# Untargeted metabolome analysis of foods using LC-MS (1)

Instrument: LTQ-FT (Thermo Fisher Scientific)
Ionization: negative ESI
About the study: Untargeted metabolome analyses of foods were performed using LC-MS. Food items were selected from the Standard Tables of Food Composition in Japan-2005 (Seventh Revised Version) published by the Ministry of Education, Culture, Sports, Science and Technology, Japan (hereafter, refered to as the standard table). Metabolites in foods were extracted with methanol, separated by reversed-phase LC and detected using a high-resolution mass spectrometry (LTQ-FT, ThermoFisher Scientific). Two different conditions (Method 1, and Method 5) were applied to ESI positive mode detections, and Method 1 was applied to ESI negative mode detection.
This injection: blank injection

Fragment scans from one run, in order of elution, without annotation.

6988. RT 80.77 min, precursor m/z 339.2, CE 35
VERY STRONG (over 60%)	321.3
STRONG (25 to 60%)	183.0
MEDIUM (5 to 25%)	323.3
WEAK (up to 5%)	184.0 / 198.1 / 276.9 / 293.4 / 295.1 / 320.3 / 339.3

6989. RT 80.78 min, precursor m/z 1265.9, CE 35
VERY STRONG (over 60%)	1105.9
MEDIUM (5 to 25%)	929.1 / 1006.3 / 1233.2 / 1266.1
WEAK (up to 5%)	1009.9 / 1228.0

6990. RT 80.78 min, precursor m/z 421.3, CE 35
VERY STRONG (over 60%)	357.2 / 375.0 / 403.3
STRONG (25 to 60%)	325.3 / 339.5 / 375.6 / 377.5
MEDIUM (5 to 25%)	283.4 / 341.8 / 353.1 / 385.3 / 389.5 / 404.3 / 405.3

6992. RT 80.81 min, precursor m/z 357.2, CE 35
VERY STRONG (over 60%)	339.3
MEDIUM (5 to 25%)	299.4 / 313.2 / 323.3 / 341.4
WEAK (up to 5%)	257.2 / 271.3 / 285.3 / 297.3 / 311.2

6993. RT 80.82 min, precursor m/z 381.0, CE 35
VERY STRONG (over 60%)	335.1 / 336.3 / 362.3
STRONG (25 to 60%)	183.0 / 281.1 / 287.3 / 345.3 / 363.6
MEDIUM (5 to 25%)	118.9 / 150.9 / 215.1 / 324.3 / 337.1 / 353.1

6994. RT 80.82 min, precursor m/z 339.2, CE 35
VERY STRONG (over 60%)	321.3
STRONG (25 to 60%)	183.1
MEDIUM (5 to 25%)	184.1 / 275.1 / 323.4
WEAK (up to 5%)	197.1 / 271.2 / 295.3 / 297.0

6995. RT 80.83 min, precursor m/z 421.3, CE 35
VERY STRONG (over 60%)	357.4 / 375.1 / 403.2
MEDIUM (5 to 25%)	197.3 / 277.3 / 283.5 / 325.4 / 339.4 / 341.6 / 343.6 / 361.1 / 377.0 / 378.1 / 405.2

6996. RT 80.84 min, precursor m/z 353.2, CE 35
VERY STRONG (over 60%)	335.3
STRONG (25 to 60%)	259.2
MEDIUM (5 to 25%)	337.2
WEAK (up to 5%)	225.1 / 257.3 / 269.2 / 279.5 / 281.1 / 285.2 / 295.1 / 309.0 / 317.2 / 320.6 / 338.8

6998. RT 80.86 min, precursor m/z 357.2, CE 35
VERY STRONG (over 60%)	339.3
MEDIUM (5 to 25%)	297.3 / 323.3 / 341.4
WEAK (up to 5%)	255.4 / 257.3 / 299.2 / 313.1

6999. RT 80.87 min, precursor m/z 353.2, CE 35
VERY STRONG (over 60%)	335.3
MEDIUM (5 to 25%)	259.4 / 309.3 / 337.4
WEAK (up to 5%)	255.4 / 285.3 / 315.1 / 325.1

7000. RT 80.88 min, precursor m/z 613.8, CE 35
VERY STRONG (over 60%)	567.4 / 596.4
STRONG (25 to 60%)	360.4 / 444.6 / 460.5 / 566.7 / 578.3 / 595.2
MEDIUM (5 to 25%)	291.4 / 334.8 / 423.2 / 437.5 / 485.2 / 569.0

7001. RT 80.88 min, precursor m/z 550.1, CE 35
VERY STRONG (over 60%)	454.2
STRONG (25 to 60%)	219.8 / 514.2 / 532.9
MEDIUM (5 to 25%)	201.9 / 395.9 / 435.5 / 443.5 / 457.2 / 462.4 / 504.0 / 506.6 / 523.5 / 535.7

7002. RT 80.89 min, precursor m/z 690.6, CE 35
VERY STRONG (over 60%)	673.0
STRONG (25 to 60%)	471.5 / 560.8 / 581.7 / 593.1 / 645.1 / 646.2 / 653.6 / 661.0
MEDIUM (5 to 25%)	445.3 / 463.0 / 533.2 / 536.7 / 644.1

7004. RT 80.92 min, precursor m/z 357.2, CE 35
VERY STRONG (over 60%)	339.3
MEDIUM (5 to 25%)	297.4 / 323.3 / 341.4
WEAK (up to 5%)	227.1 / 241.2 / 243.3 / 255.2 / 257.2 / 271.3 / 285.3 / 311.1 / 313.2 / 315.2

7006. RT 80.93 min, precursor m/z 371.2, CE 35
VERY STRONG (over 60%)	353.3
MEDIUM (5 to 25%)	325.2
WEAK (up to 5%)	171.1 / 259.3 / 277.2 / 309.3 / 313.4 / 327.2 / 335.3 / 337.4 / 339.4 / 355.4

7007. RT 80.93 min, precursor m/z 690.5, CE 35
VERY STRONG (over 60%)	672.3
STRONG (25 to 60%)	379.1 / 460.6 / 581.2 / 661.2 / 673.9 / 679.6
MEDIUM (5 to 25%)	217.0 / 261.2 / 352.4 / 586.1 / 600.6 / 602.7 / 644.8

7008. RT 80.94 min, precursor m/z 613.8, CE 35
VERY STRONG (over 60%)	517.3 / 529.7 / 567.0 / 569.5 / 586.4 / 595.4 / 596.5 / 597.8 / 605.0
STRONG (25 to 60%)	299.1 / 356.3 / 388.1 / 430.0 / 527.1

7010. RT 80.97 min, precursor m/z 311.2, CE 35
VERY STRONG (over 60%)	183.0 / 293.2
MEDIUM (5 to 25%)	184.1 / 197.1 / 197.9 / 225.5 / 249.2 / 267.2 / 283.3 / 311.3
WEAK (up to 5%)	185.1 / 212.2 / 243.2 / 247.4

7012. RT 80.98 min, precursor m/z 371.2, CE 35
VERY STRONG (over 60%)	353.2
MEDIUM (5 to 25%)	335.1
WEAK (up to 5%)	171.1 / 227.0 / 269.3 / 271.3 / 299.0 / 325.1 / 327.1 / 339.4 / 355.4

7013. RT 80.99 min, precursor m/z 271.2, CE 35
VERY STRONG (over 60%)	253.2
STRONG (25 to 60%)	227.3
MEDIUM (5 to 25%)	209.1 / 225.1 / 243.2 / 244.3 / 255.1
WEAK (up to 5%)	92.9 / 96.7 / 165.0 / 187.2 / 211.1 / 235.1 / 251.5

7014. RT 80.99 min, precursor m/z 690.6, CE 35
VERY STRONG (over 60%)	653.8 / 657.9
STRONG (25 to 60%)	581.0 / 589.6 / 618.6 / 632.5 / 646.5 / 672.0 / 690.8
MEDIUM (5 to 25%)	422.2 / 532.2 / 565.6 / 622.6 / 673.1

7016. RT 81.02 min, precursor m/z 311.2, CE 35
VERY STRONG (over 60%)	183.0 / 293.3
MEDIUM (5 to 25%)	184.1 / 197.0 / 243.0 / 247.3 / 249.1 / 267.2 / 283.3 / 311.3
WEAK (up to 5%)	209.1 / 212.2 / 239.3 / 295.2

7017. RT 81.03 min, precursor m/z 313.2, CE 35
VERY STRONG (over 60%)	267.3 / 269.3 / 295.4
STRONG (25 to 60%)	251.2 / 294.5
MEDIUM (5 to 25%)	183.1 / 185.0 / 197.3 / 199.2 / 249.4 / 253.3 / 268.5 / 293.2 / 297.3

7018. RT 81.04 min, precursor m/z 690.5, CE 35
VERY STRONG (over 60%)	582.1 / 644.4 / 672.2
STRONG (25 to 60%)	439.0 / 501.7 / 576.4 / 632.1 / 654.7 / 690.5
MEDIUM (5 to 25%)	284.2 / 492.6 / 520.4 / 540.5 / 646.1

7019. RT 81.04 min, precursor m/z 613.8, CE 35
VERY STRONG (over 60%)	479.4 / 567.1 / 568.3 / 570.0 / 579.1
STRONG (25 to 60%)	369.4 / 379.2 / 441.1 / 529.9 / 551.1 / 552.1 / 557.7 / 575.4 / 591.6

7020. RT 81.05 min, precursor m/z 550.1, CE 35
VERY STRONG (over 60%)	454.2
STRONG (25 to 60%)	219.9 / 514.1
MEDIUM (5 to 25%)	201.8 / 257.9 / 503.6 / 504.5 / 505.5 / 512.3 / 527.2 / 531.6 / 532.5
WEAK (up to 5%)	354.9 / 456.0

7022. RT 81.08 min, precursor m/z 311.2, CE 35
VERY STRONG (over 60%)	183.0 / 293.2
MEDIUM (5 to 25%)	170.1 / 184.1 / 197.0 / 239.1 / 249.2 / 267.2 / 311.5
WEAK (up to 5%)	212.2 / 251.2 / 268.1 / 269.3 / 283.2

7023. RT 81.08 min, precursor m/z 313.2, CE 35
VERY STRONG (over 60%)	295.3
STRONG (25 to 60%)	251.4 / 267.3 / 269.2
MEDIUM (5 to 25%)	143.0 / 185.0 / 197.3 / 213.2 / 227.1 / 253.3 / 255.1 / 285.2 / 296.5 / 297.3

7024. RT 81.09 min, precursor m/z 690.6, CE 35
VERY STRONG (over 60%)	581.2 / 644.0 / 654.4
STRONG (25 to 60%)	500.5 / 510.6 / 582.3 / 591.3 / 594.7 / 636.6 / 646.4 / 647.1 / 662.9 / 668.2 / 672.2

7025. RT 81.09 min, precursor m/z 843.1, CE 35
VERY STRONG (over 60%)	514.4 / 624.0 / 747.6 / 796.9 / 806.6
STRONG (25 to 60%)	512.7 / 528.1 / 637.5 / 730.8 / 758.1 / 779.3 / 798.7
MEDIUM (5 to 25%)	493.1 / 814.9

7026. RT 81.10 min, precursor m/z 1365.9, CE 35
VERY STRONG (over 60%)	1141.1 / 1342.4

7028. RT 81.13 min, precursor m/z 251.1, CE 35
VERY STRONG (over 60%)	251.1
STRONG (25 to 60%)	207.2 / 209.1 / 223.1
MEDIUM (5 to 25%)	136.9 / 182.7 / 195.5 / 206.5 / 214.8 / 227.9 / 232.0 / 233.2 / 235.3
WEAK (up to 5%)	179.1

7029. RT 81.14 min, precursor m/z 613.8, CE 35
VERY STRONG (over 60%)	595.4
STRONG (25 to 60%)	464.6 / 567.3 / 568.2 / 596.5 / 605.1
MEDIUM (5 to 25%)	325.3 / 329.1 / 380.4 / 487.2 / 556.0 / 569.1 / 570.3 / 577.9

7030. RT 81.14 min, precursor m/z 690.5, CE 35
VERY STRONG (over 60%)	644.3 / 654.5 / 672.5
STRONG (25 to 60%)	521.4 / 582.2 / 613.4 / 647.6 / 658.1 / 669.7 / 679.1
MEDIUM (5 to 25%)	365.1 / 548.2 / 579.0 / 581.3

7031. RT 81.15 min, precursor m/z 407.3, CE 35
VERY STRONG (over 60%)	389.4
WEAK (up to 5%)	343.3 / 347.4 / 360.7 / 363.0 / 364.0 / 371.0

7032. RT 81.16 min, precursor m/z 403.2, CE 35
VERY STRONG (over 60%)	385.3
STRONG (25 to 60%)	339.2 / 357.5 / 359.4
MEDIUM (5 to 25%)	148.9 / 151.0 / 205.0 / 325.0 / 343.3 / 349.3 / 371.3 / 372.5 / 383.1 / 397.2

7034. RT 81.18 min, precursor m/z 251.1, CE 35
VERY STRONG (over 60%)	251.2
STRONG (25 to 60%)	207.1
MEDIUM (5 to 25%)	209.1 / 215.0 / 221.1 / 222.1 / 223.4 / 233.0
WEAK (up to 5%)	141.0 / 151.1 / 162.9 / 165.2 / 167.4 / 169.2

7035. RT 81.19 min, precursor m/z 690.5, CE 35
VERY STRONG (over 60%)	654.2 / 690.9
STRONG (25 to 60%)	582.1 / 682.5
MEDIUM (5 to 25%)	318.0 / 474.9 / 569.9 / 593.9 / 599.0 / 603.8 / 622.0 / 671.4 / 675.8 / 688.0

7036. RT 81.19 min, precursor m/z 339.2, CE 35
VERY STRONG (over 60%)	321.4
STRONG (25 to 60%)	183.0
MEDIUM (5 to 25%)	295.3 / 323.4
WEAK (up to 5%)	184.0 / 197.0 / 212.0 / 226.2 / 271.1

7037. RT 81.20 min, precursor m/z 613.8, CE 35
VERY STRONG (over 60%)	595.1
STRONG (25 to 60%)	560.8 / 568.2 / 595.8 / 596.5
MEDIUM (5 to 25%)	244.7 / 344.1 / 357.1 / 374.2 / 468.6 / 492.3 / 517.5 / 518.8 / 605.3

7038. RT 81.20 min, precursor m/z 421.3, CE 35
VERY STRONG (over 60%)	357.3 / 403.2
STRONG (25 to 60%)	325.2 / 375.1 / 377.0
MEDIUM (5 to 25%)	286.0 / 293.6 / 327.6 / 339.3 / 341.2 / 349.2 / 355.2 / 379.3 / 392.4

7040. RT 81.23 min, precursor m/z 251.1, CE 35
VERY STRONG (over 60%)	251.2
STRONG (25 to 60%)	209.1 / 223.2
MEDIUM (5 to 25%)	96.9 / 111.0 / 183.1 / 191.4 / 195.1 / 205.3 / 207.0 / 208.0 / 222.1 / 225.1 / 233.4

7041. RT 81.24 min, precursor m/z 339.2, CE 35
VERY STRONG (over 60%)	321.2
STRONG (25 to 60%)	183.1
MEDIUM (5 to 25%)	295.1 / 323.4
WEAK (up to 5%)	170.1 / 197.1 / 271.2 / 321.9

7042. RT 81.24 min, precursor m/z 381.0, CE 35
VERY STRONG (over 60%)	335.2 / 363.3
STRONG (25 to 60%)	118.9 / 336.9 / 362.5
MEDIUM (5 to 25%)	231.2 / 287.4 / 297.2 / 321.3 / 322.3 / 337.6 / 338.3 / 361.3 / 364.2

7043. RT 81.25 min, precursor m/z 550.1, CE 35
VERY STRONG (over 60%)	454.2
STRONG (25 to 60%)	219.9 / 531.9
MEDIUM (5 to 25%)	202.0 / 476.4 / 481.4 / 491.4 / 514.2 / 532.9 / 533.8 / 535.4 / 540.8
WEAK (up to 5%)	277.9 / 467.0

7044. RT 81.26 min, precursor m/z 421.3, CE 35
VERY STRONG (over 60%)	357.2 / 375.2
STRONG (25 to 60%)	325.4 / 339.4 / 403.2
MEDIUM (5 to 25%)	182.8 / 243.4 / 317.3 / 329.4 / 334.7 / 377.3 / 385.5 / 404.2 / 412.9

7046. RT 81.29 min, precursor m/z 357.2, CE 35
VERY STRONG (over 60%)	339.2
MEDIUM (5 to 25%)	313.4 / 323.4 / 341.3
WEAK (up to 5%)	199.1 / 229.2 / 256.9 / 269.4 / 283.2 / 285.4 / 297.3 / 299.3 / 311.1 / 321.6

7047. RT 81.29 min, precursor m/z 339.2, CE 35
VERY STRONG (over 60%)	321.3
STRONG (25 to 60%)	182.9
MEDIUM (5 to 25%)	197.0 / 295.1 / 323.4
WEAK (up to 5%)	225.0 / 322.5 / 339.3

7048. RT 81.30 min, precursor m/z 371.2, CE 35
VERY STRONG (over 60%)	353.2
MEDIUM (5 to 25%)	277.2 / 327.1
WEAK (up to 5%)	171.0 / 185.0 / 241.0 / 283.3 / 295.1 / 301.3 / 309.4 / 325.3 / 335.3 / 336.0

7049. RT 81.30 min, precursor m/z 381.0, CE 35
VERY STRONG (over 60%)	337.1 / 363.3
STRONG (25 to 60%)	269.2 / 361.0 / 381.3
MEDIUM (5 to 25%)	168.0 / 213.4 / 261.3 / 277.2 / 308.9 / 313.3 / 339.4 / 345.3 / 362.5

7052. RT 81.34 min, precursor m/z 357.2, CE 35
VERY STRONG (over 60%)	339.3
MEDIUM (5 to 25%)	323.3 / 341.4
WEAK (up to 5%)	229.2 / 271.2 / 285.3 / 297.4 / 311.2 / 315.3 / 340.7

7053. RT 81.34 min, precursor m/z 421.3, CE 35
VERY STRONG (over 60%)	357.3 / 403.3
STRONG (25 to 60%)	325.4 / 339.4
MEDIUM (5 to 25%)	321.2 / 329.5 / 348.2 / 354.1 / 363.2 / 375.1 / 377.4 / 379.1 / 385.4 / 404.4

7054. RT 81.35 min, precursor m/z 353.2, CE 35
VERY STRONG (over 60%)	335.3
MEDIUM (5 to 25%)	259.1 / 309.3 / 337.4
WEAK (up to 5%)	325.4

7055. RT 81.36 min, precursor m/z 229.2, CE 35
VERY STRONG (over 60%)	211.0
STRONG (25 to 60%)	185.0
MEDIUM (5 to 25%)	93.1 / 119.0 / 130.1 / 161.2 / 169.1 / 183.2 / 187.1 / 213.0
WEAK (up to 5%)	167.0 / 178.9 / 191.3 / 199.1

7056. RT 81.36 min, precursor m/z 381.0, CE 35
VERY STRONG (over 60%)	168.8 / 313.2 / 337.3 / 363.1
STRONG (25 to 60%)	277.2 / 293.0 / 295.4 / 308.0 / 345.3 / 351.0 / 361.1 / 362.1 / 365.2
MEDIUM (5 to 25%)	269.2

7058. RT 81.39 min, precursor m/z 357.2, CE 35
VERY STRONG (over 60%)	339.3
MEDIUM (5 to 25%)	313.3 / 323.3 / 341.2
WEAK (up to 5%)	243.3 / 257.2 / 273.2 / 285.1 / 287.2 / 297.4 / 299.3 / 311.2

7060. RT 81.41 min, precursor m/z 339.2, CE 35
VERY STRONG (over 60%)	321.3
STRONG (25 to 60%)	182.9
MEDIUM (5 to 25%)	323.4
WEAK (up to 5%)	170.1 / 183.9 / 271.2 / 322.7 / 339.4

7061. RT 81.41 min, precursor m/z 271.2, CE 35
VERY STRONG (over 60%)	227.1 / 253.2
STRONG (25 to 60%)	209.1 / 255.0
MEDIUM (5 to 25%)	164.6 / 179.0 / 195.2 / 211.1 / 225.3 / 228.1
WEAK (up to 5%)	200.1 / 213.2 / 229.4 / 251.3

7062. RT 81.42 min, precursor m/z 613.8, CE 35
VERY STRONG (over 60%)	595.6 / 596.3
STRONG (25 to 60%)	568.0 / 575.3
MEDIUM (5 to 25%)	212.8 / 401.1 / 429.4 / 437.4 / 529.8 / 530.9 / 549.9 / 567.3 / 569.0 / 577.3

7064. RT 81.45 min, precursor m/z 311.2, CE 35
VERY STRONG (over 60%)	183.1 / 293.2
MEDIUM (5 to 25%)	184.0 / 197.1 / 225.1 / 239.1 / 247.4 / 249.4 / 267.3 / 311.3
WEAK (up to 5%)	211.2 / 213.3 / 250.2 / 253.1
